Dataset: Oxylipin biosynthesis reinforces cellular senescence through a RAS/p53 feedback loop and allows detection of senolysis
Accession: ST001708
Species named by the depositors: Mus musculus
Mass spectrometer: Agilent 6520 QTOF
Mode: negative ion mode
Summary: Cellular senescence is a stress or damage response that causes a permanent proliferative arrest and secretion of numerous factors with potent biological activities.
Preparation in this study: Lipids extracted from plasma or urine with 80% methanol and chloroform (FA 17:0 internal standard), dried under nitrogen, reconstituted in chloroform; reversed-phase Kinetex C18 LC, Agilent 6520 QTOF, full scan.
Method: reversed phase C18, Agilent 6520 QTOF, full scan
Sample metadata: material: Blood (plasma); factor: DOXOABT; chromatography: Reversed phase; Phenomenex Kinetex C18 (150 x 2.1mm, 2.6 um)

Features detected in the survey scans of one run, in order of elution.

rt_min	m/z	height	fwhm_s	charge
28.39	695.559	2.5e3	8	-
28.39	989.781	2.3e3	15	-
28.39	1009.762	2.1e3	22	-
28.39	806.645	2.0e3	10	-
28.39	1001.774	2.0e3	7	-
28.39	993.777	2.0e3	6	-
28.39	1077.816	2.0e3	14	-
28.39	611.448	1.9e3	12	-
28.39	1053.781	1.7e3	9	-
28.39	941.683	1.6e3	9	-
28.39	1067.770	1.5e3	12	-
28.39	1131.850	1.5e3	6	-
28.39	1047.814	1.5e3	4	-
28.41	719.617	2.9e3	9	-
28.41	789.653	2.4e3	11	-
28.41	773.649	2.2e3	14	-
28.41	165.088	2.1e3	9	-
28.41	717.601	1.9e3	21	-
28.41	81.035	1.8e3	55	-
28.41	890.745	1.3e3	10	-
28.41	1147.871	1.2e3	30	-
28.41	1093.838	1.2e3	9	-
28.42	677.595	3.0e3	21	-
28.42	689.591	2.6e3	36	-
28.42	295.227	2.2e3	12	-
28.42	467.412	1.5e3	9	-
28.44	875.711	3.3e3	8	-
28.44	763.661	3.2e3	8	-
28.44	847.686	3.1e3	9	-
28.44	991.764	2.7e3	70	-
28.44	749.604	2.7e3	12	-
28.44	979.747	2.7e3	21	-
28.44	841.608	2.5e3	21	-
28.44	692.603	2.3e3	21	-
28.44	964.744	2.2e3	52	-
28.44	1023.767	2.1e3	19	-
28.44	1065.792	2.1e3	9	-
28.44	722.603	1.8e3	7	-
28.44	1081.782	1.8e3	19	-
28.44	1025.747	1.8e3	10	-
28.44	1091.816	1.7e3	15	-
28.44	976.782	1.6e3	14	-
28.44	764.650	1.5e3	9	-
28.44	1061.827	1.5e3	15	-
28.44	936.738	1.4e3	8	-
28.46	991.787	2.2e3	45	-
28.46	907.720	2.2e3	10	-
28.46	993.789	1.9e3	11	-
28.46	1089.822	1.6e3	18	-
28.46	959.762	1.5e3	7	-
28.46	1059.826	1.4e3	10	-
28.46	757.615	1.3e3	12	-
28.46	594.514	1.2e3	25	-
28.48	131.070	3.3e3	48	-
28.48	185.079	2.0e3	14	-
28.48	327.228	1.8e3	5	-
28.48	151.108	1.8e3	38	-
28.48	179.139	1.7e3	18	-
28.48	831.694	1.6e3	12	-
28.48	425.334	1.6e3	21	-
28.48	251.157	1.5e3	18	-
28.48	865.700	1.2e3	19	-
28.49	805.654	3.4e3	54	-
28.49	737.583	3.1e3	21	-
28.49	821.644	3.0e3	9	-
28.49	921.736	2.9e3	72	-
28.49	748.629	2.7e3	24	-
28.49	723.570	2.6e3	6	-
28.49	889.730	2.5e3	23	-
28.49	735.608	2.4e3	9	-
28.49	811.599	2.4e3	33	-
28.49	698.555	2.3e3	12	-
28.49	739.565	2.1e3	9	-
28.49	950.732	2.1e3	16	-
28.49	1077.834	2.0e3	7	-
28.49	983.712	2.0e3	7	-
28.49	1063.803	1.9e3	24	-
28.49	934.746	1.9e3	24	-
28.49	967.707	1.8e3	9	-
28.49	836.427	1.7e3	15	-
28.49	1109.810	1.6e3	9	-
28.49	924.716	1.6e3	10	-
28.49	1069.785	1.3e3	10	-
28.51	325.305	2.6e3	65	-
28.51	1067.785	1.7e3	15	-
28.51	909.722	1.7e3	8	-
28.51	285.268	1.4e3	11	-
28.51	853.634	1.3e3	9	-
28.53	221.153	3.1e3	26	-
28.53	195.135	2.7e3	14	-
28.53	873.723	2.6e3	9	-
28.53	89.026	2.0e3	9	-
28.53	1007.797	2.0e3	9	-
28.53	975.787	1.8e3	24	-
28.53	121.064	1.8e3	19	-
28.53	706.620	1.7e3	11	-
28.53	589.515	1.7e3	9	-
28.53	776.666	1.7e3	8	-
28.53	410.373	1.5e3	9	-
28.53	401.337	1.3e3	12	-
28.54	849.664	3.1e3	42	-
28.54	639.478	3.0e3	9	-
28.54	581.487	2.9e3	12	-
28.54	623.496	2.9e3	17	-
28.54	907.700	2.8e3	15	-
28.54	823.643	2.8e3	10	-
28.54	593.497	2.7e3	12	-
28.54	1037.787	2.7e3	8	-
28.54	975.768	2.6e3	19	-
28.54	989.761	2.6e3	9	-
28.54	439.353	2.5e3	11	-
28.54	1003.768	2.5e3	18	-
28.54	993.767	2.4e3	23	-
28.54	667.502	2.1e3	11	-
28.54	806.457	2.0e3	33	-
28.54	1017.786	1.8e3	17	-
28.54	1043.788	1.8e3	12	-
28.54	1121.860	1.7e3	6	-
28.54	1117.846	1.6e3	18	-
28.54	999.734	1.6e3	15	-
28.54	1123.832	1.4e3	15	-
28.56	633.577	3.1e3	9	-
28.56	159.074	3.0e3	20	-
28.56	507.454	2.5e3	11	-
28.56	778.663	2.2e3	59	-
28.56	989.787	2.2e3	9	-
28.56	809.657	1.9e3	9	-
28.58	157.050	2.6e3	21	-
28.58	1135.863	2.1e3	18	-
28.58	861.716	2.0e3	10	-
28.58	523.432	1.9e3	30	-
28.58	279.230	1.7e3	13	-
28.58	772.637	1.7e3	10	-
28.58	131.035	1.4e3	14	-
28.58	718.616	1.2e3	8	-
28.59	865.652	3.1e3	17	-
28.59	837.631	2.9e3	16	-
28.59	965.730	2.9e3	43	-
28.59	595.494	2.8e3	26	-
28.59	851.664	2.7e3	11	-
28.59	1005.779	2.7e3	21	-
28.59	937.696	2.6e3	10	-
28.59	411.344	2.5e3	12	-
28.59	961.769	2.4e3	10	-
28.59	869.619	2.1e3	18	-
28.59	906.701	2.1e3	9	-
28.59	241.138	2.1e3	9	-
28.59	1039.760	2.0e3	8	-
28.59	971.710	1.9e3	5	-
28.59	826.623	1.9e3	11	-
28.59	1050.795	1.8e3	8	-
28.59	1089.845	1.8e3	8	-
28.59	1103.841	1.7e3	28	-
28.59	1069.761	1.6e3	12	-
28.59	978.757	1.5e3	6	-
28.61	761.667	3.1e3	42	-
28.61	437.414	3.0e3	33	-
28.61	951.722	2.3e3	7	-
28.61	833.689	2.2e3	15	-
28.61	551.479	2.0e3	9	-
28.61	715.597	1.9e3	8	-
28.61	879.713	1.7e3	9	-
28.61	937.729	1.7e3	21	-
28.61	904.737	1.3e3	12	-
28.63	691.598	3.0e3	51	-
28.63	635.579	2.9e3	12	-
28.63	789.670	2.9e3	14	-
28.63	648.607	2.9e3	60	-
28.63	731.628	2.3e3	26	-
28.63	759.658	2.0e3	21	-
28.63	165.123	1.8e3	14	-
28.63	1079.815	1.8e3	24	-
28.63	135.080	1.3e3	18	-
28.64	891.733	3.3e3	19	-
28.64	753.558	2.6e3	18	-
28.64	903.699	2.6e3	15	-
28.64	1049.787	2.3e3	7	-
28.64	881.653	2.3e3	19	-
28.64	1061.807	2.1e3	33	-
28.64	1105.843	2.1e3	81	-
28.64	822.662	2.1e3	31	-
28.64	906.720	1.9e3	18	-
28.64	760.607	1.9e3	12	-
28.64	925.702	1.9e3	9	-
28.64	929.680	1.8e3	9	-
28.64	1093.813	1.8e3	40	-
28.64	764.650	1.8e3	11	-
28.64	922.739	1.8e3	9	-
28.64	867.650	1.8e3	9	-
28.64	1022.766	1.6e3	23	-
28.64	1131.835	1.6e3	8	-
28.64	1081.793	1.6e3	7	-
28.64	722.593	1.6e3	18	-
28.64	1095.805	1.4e3	17	-
28.66	705.609	3.3e3	90	-
28.66	213.144	3.0e3	11	-
28.66	707.597	3.0e3	79	-
28.66	717.612	2.4e3	14	-
28.66	678.596	2.1e3	21	-
28.66	825.642	1.9e3	12	-
